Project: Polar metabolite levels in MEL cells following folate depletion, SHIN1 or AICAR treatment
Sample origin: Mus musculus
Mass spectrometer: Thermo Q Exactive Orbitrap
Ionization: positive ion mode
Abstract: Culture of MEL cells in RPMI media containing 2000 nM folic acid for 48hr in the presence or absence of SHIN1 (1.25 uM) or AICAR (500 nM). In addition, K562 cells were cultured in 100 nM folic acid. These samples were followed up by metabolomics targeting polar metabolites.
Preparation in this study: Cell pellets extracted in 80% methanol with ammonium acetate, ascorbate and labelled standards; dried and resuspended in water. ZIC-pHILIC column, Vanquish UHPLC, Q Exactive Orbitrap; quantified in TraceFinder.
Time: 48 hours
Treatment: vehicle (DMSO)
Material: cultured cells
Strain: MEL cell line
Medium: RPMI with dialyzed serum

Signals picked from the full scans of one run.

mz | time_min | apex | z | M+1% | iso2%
273.072 | 7.30 | 3.0e5 | - | - | -
376.135 | 7.30 | 2.9e5 | - | - | -
364.088 | 7.30 | 2.8e5 | - | - | -
474.125 | 7.30 | 2.8e5 | - | - | -
187.024 | 7.30 | 2.8e5 | - | - | -
342.103 | 7.30 | 2.7e5 | - | - | -
256.093 | 7.30 | 2.7e5 | - | - | -
242.087 | 7.30 | 2.6e5 | - | - | -
259.056 | 7.30 | 2.5e5 | - | - | -
264.072 | 7.30 | 2.4e5 | - | - | -
373.125 | 7.30 | 2.4e5 | - | - | -
380.083 | 7.30 | 2.4e5 | - | - | -
302.087 | 7.30 | 2.4e5 | - | - | -
258.061 | 7.30 | 2.2e5 | - | - | -
330.082 | 7.30 | 2.2e5 | - | - | -
440.141 | 7.30 | 2.1e5 | - | - | -
111.019 | 7.34 | 1.1e6 | - | - | -
116.064 | 7.34 | 8.8e5 | - | - | -
213.088 | 7.34 | 7.4e5 | - | - | -
283.133 | 7.34 | 7.3e5 | 1 | 19 | -
224.113 | 7.34 | 6.6e5 | - | - | -
233.003 | 7.34 | 4.4e5 | - | - | -
328.065 | 7.34 | 3.5e5 | - | - | -
304.066 | 7.34 | 3.4e5 | - | - | -
256.045 | 7.34 | 2.7e5 | - | - | -
319.066 | 7.34 | 2.4e5 | - | - | -
347.059 | 7.34 | 2.3e5 | - | - | -
319.077 | 7.34 | 2.2e5 | - | - | -
392.119 | 7.34 | 2.1e5 | - | - | -
116.038 | 7.38 | 1.3e6 | - | - | -
116.065 | 7.38 | 1.1e6 | - | - | -
348.104 | 7.38 | 7.7e5 | - | - | -
421.146 | 7.38 | 7.3e5 | 1 | 14 | -
354.203 | 7.38 | 7.0e5 | - | - | -
116.063 | 7.38 | 6.4e5 | - | - | -
116.080 | 7.38 | 6.3e5 | - | - | -
434.130 | 7.38 | 5.6e5 | - | - | -
241.117 | 7.38 | 5.5e5 | - | - | -
446.141 | 7.38 | 5.2e5 | 1 | 25 | -
122.089 | 7.38 | 4.5e5 | - | - | -
124.089 | 7.38 | 4.2e5 | - | - | -
116.082 | 7.38 | 4.2e5 | - | - | -
116.060 | 7.38 | 3.7e5 | - | - | -
290.135 | 7.38 | 3.5e5 | - | - | -
257.149 | 7.38 | 3.1e5 | - | - | -
146.981 | 7.38 | 2.7e5 | - | - | -
122.049 | 7.38 | 2.5e5 | - | - | -
437.105 | 7.38 | 2.4e5 | 1 | 36 | -
359.072 | 7.38 | 2.2e5 | - | - | -
331.078 | 7.40 | 6.7e5 | 1 | 22 | 12
231.134 | 7.42 | 1.1e6 | - | - | -
161.056 | 7.42 | 6.8e5 | - | - | -
122.089 | 7.42 | 6.8e5 | - | - | -
121.088 | 7.42 | 6.4e5 | - | - | -
122.080 | 7.42 | 5.5e5 | - | - | -
138.053 | 7.42 | 4.0e5 | - | - | -
237.148 | 7.42 | 3.4e5 | - | - | -
242.125 | 7.42 | 3.2e5 | - | - | -
276.119 | 7.42 | 3.1e5 | - | - | -
270.072 | 7.42 | 2.7e5 | - | - | -
221.999 | 7.42 | 2.5e5 | - | - | -
372.056 | 7.44 | 2.7e5 | - | - | -
241.155 | 7.46 | 1.9e6 | 1 | 18 | -
116.105 | 7.46 | 1.2e6 | - | - | -
327.159 | 7.46 | 8.2e5 | 1 | 12 | -
116.077 | 7.46 | 7.3e5 | - | - | -
285.072 | 7.46 | 5.5e5 | - | - | -
390.067 | 7.46 | 5.4e5 | 1 | 7 | -
116.057 | 7.46 | 5.1e5 | - | - | -
469.167 | 7.46 | 2.8e5 | 1 | 22 | -
298.128 | 7.47 | 7.4e5 | - | - | -
173.056 | 7.49 | 1.1e6 | - | - | -
337.161 | 7.49 | 7.1e5 | 1 | 16 | -
288.119 | 7.49 | 4.6e5 | - | - | -
134.081 | 7.49 | 4.3e5 | - | - | -
217.119 | 7.49 | 3.8e5 | - | - | -
116.060 | 7.49 | 2.9e5 | - | - | -
351.067 | 7.49 | 2.5e5 | - | - | -
824.148 | 7.49 | 2.3e5 | - | - | -
202.083 | 7.53 | 5.4e5 | - | - | -
269.075 | 7.55 | 1.1e6 | 1 | 9 | -
378.141 | 7.57 | 1.8e6 | 1 | 15 | 1
74.097 | 7.57 | 1.6e6 | - | - | -
366.097 | 7.57 | 1.2e6 | 1 | 12 | -
189.124 | 7.57 | 7.2e5 | - | - | -
184.061 | 7.57 | 5.6e5 | - | - | -
786.165 | 7.57 | 5.4e5 | 1 | 33 | -
95.024 | 7.57 | 4.1e5 | - | - | -
129.066 | 7.57 | 3.1e5 | - | - | -
248.090 | 7.57 | 3.1e5 | - | - | -
384.154 | 7.57 | 3.1e5 | - | - | -
245.066 | 7.61 | 1.4e6 | 1 | 15 | -
113.035 | 7.61 | 1.3e6 | - | - | -
143.082 | 7.61 | 9.2e5 | - | - | -
147.044 | 7.61 | 6.9e5 | - | - | -
203.067 | 7.61 | 6.5e5 | - | - | -
301.056 | 7.61 | 5.9e5 | 1 | 14 | -
285.058 | 7.61 | 3.9e5 | - | - | -
115.039 | 7.61 | 3.3e5 | - | - | -
247.080 | 7.61 | 3.2e5 | - | - | -
211.072 | 7.61 | 3.1e5 | - | - | -
178.071 | 7.61 | 2.6e5 | - | - | -
383.117 | 7.61 | 2.5e5 | - | - | -
323.109 | 7.63 | 2.3e5 | - | - | -
130.068 | 7.65 | 1.9e6 | - | - | -
187.072 | 7.65 | 1.3e6 | - | - | -
123.044 | 7.65 | 1.3e6 | - | - | -
127.076 | 7.65 | 1.1e6 | - | - | -
156.075 | 7.65 | 1.0e6 | - | - | -
229.082 | 7.65 | 9.4e5 | - | - | -
169.061 | 7.65 | 7.3e5 | - | - | -
119.049 | 7.65 | 7.3e5 | - | - | -
454.178 | 7.65 | 5.9e5 | 1 | 15 | -
155.093 | 7.65 | 4.8e5 | - | - | -
173.082 | 7.65 | 4.6e5 | - | - | -
144.097 | 7.65 | 3.7e5 | - | - | -
758.570 | 7.65 | 3.0e5 | - | - | -
229.155 | 7.65 | 2.9e5 | - | - | -
732.555 | 7.65 | 2.8e5 | - | - | -
413.199 | 7.65 | 2.6e5 | - | - | -
194.113 | 7.65 | 2.6e5 | - | - | -
444.151 | 7.65 | 2.5e5 | 1 | 29 | -
343.234 | 7.66 | 2.5e5 | - | - | -
399.147 | 7.68 | 1.4e6 | 1 | 9 | -
389.120 | 7.68 | 8.0e5 | 1 | 15 | -
232.082 | 7.68 | 6.0e5 | - | - | -
210.098 | 7.68 | 5.7e5 | - | - | -
150.998 | 7.68 | 4.8e5 | - | - | -
522.179 | 7.68 | 3.3e5 | 1 | 13 | -
235.039 | 7.68 | 3.2e5 | - | - | -
173.104 | 7.68 | 2.3e5 | - | - | -
250.164 | 7.68 | 2.2e5 | - | - | -
238.073 | 7.72 | 1.8e6 | - | - | -
328.124 | 7.72 | 1.2e6 | 1 | 14 | 8
175.072 | 7.72 | 1.2e6 | - | - | -
243.028 | 7.72 | 4.3e5 | - | - | -
237.077 | 7.72 | 4.3e5 | - | - | -
146.081 | 7.72 | 4.3e5 | - | - | -
255.017 | 7.72 | 3.7e5 | - | - | -
163.006 | 7.72 | 3.5e5 | - | - | -
324.093 | 7.72 | 3.3e5 | - | - | -
314.051 | 7.72 | 3.2e5 | 1 | 7 | 23
276.057 | 7.72 | 2.7e5 | - | - | -
292.034 | 7.72 | 2.6e5 | - | - | -
188.092 | 7.72 | 2.5e5 | - | - | -
209.012 | 7.72 | 2.4e5 | - | - | -
422.160 | 7.72 | 2.4e5 | 1 | 10 | -
138.055 | 7.72 | 2.4e5 | - | - | -
365.119 | 7.74 | 2.4e5 | - | - | -
404.149 | 7.74 | 2.2e5 | 1 | 35 | -
336.093 | 7.76 | 1.4e6 | 1 | 15 | -
144.029 | 7.76 | 1.2e6 | - | - | -
153.066 | 7.76 | 8.9e5 | - | - | -
218.066 | 7.76 | 5.7e5 | - | - | -
316.067 | 7.76 | 4.6e5 | 1 | 6 | -
214.083 | 7.76 | 4.2e5 | - | - | -
254.033 | 7.76 | 4.0e5 | - | - | -
162.040 | 7.76 | 3.9e5 | - | - | -
327.104 | 7.76 | 3.9e5 | - | - | -
119.034 | 7.76 | 3.1e5 | - | - | -
468.116 | 7.76 | 3.1e5 | 1 | 11 | -
746.607 | 7.76 | 2.9e5 | - | - | -
272.044 | 7.76 | 2.3e5 | - | - | -
170.082 | 7.76 | 2.2e5 | - | - | -
322.077 | 7.78 | 6.7e5 | - | - | -
280.136 | 7.78 | 3.0e5 | - | - | -
369.114 | 7.80 | 1.6e6 | 1 | 12 | -
296.098 | 7.80 | 1.4e6 | 1 | 11 | -
200.103 | 7.80 | 1.2e6 | - | - | -
374.070 | 7.80 | 1.2e6 | 1 | 15 | -
298.056 | 7.80 | 1.0e6 | 1 | 15 | -
234.097 | 7.80 | 6.5e5 | - | - | -
246.001 | 7.80 | 5.4e5 | - | - | -
330.094 | 7.80 | 5.0e5 | 1 | 14 | -
362.072 | 7.80 | 4.0e5 | - | - | -
311.109 | 7.80 | 3.6e5 | - | - | -
209.045 | 7.80 | 3.1e5 | - | - | -
292.103 | 7.80 | 2.9e5 | - | - | -
242.030 | 7.80 | 2.9e5 | - | - | -
407.094 | 7.80 | 2.8e5 | 1 | 7 | -
813.685 | 7.80 | 2.6e5 | - | - | -
262.093 | 7.80 | 2.4e5 | - | - | -
296.073 | 7.80 | 2.4e5 | - | - | -
295.114 | 7.80 | 2.3e5 | - | - | -
294.082 | 7.84 | 1.6e6 | - | - | -
106.086 | 7.84 | 1.3e6 | - | - | -
266.087 | 7.84 | 8.9e5 | 1 | 10 | -
201.040 | 7.84 | 7.6e5 | - | - | -
235.045 | 7.84 | 4.6e5 | - | - | -
231.050 | 7.84 | 4.4e5 | - | - | -
271.043 | 7.84 | 3.5e5 | - | - | -
233.113 | 7.84 | 3.2e5 | - | - | -
390.067 | 7.84 | 3.1e5 | 1 | 8 | 109
119.090 | 7.84 | 2.9e5 | - | - | -
235.129 | 7.84 | 2.6e5 | - | - | -
185.104 | 7.84 | 2.4e5 | - | - | -
372.057 | 7.86 | 2.5e5 | 1 | 9 | -
156.029 | 7.87 | 1.3e6 | - | - | -
191.103 | 7.87 | 5.2e5 | - | - | -
204.098 | 7.87 | 3.7e5 | - | - | -
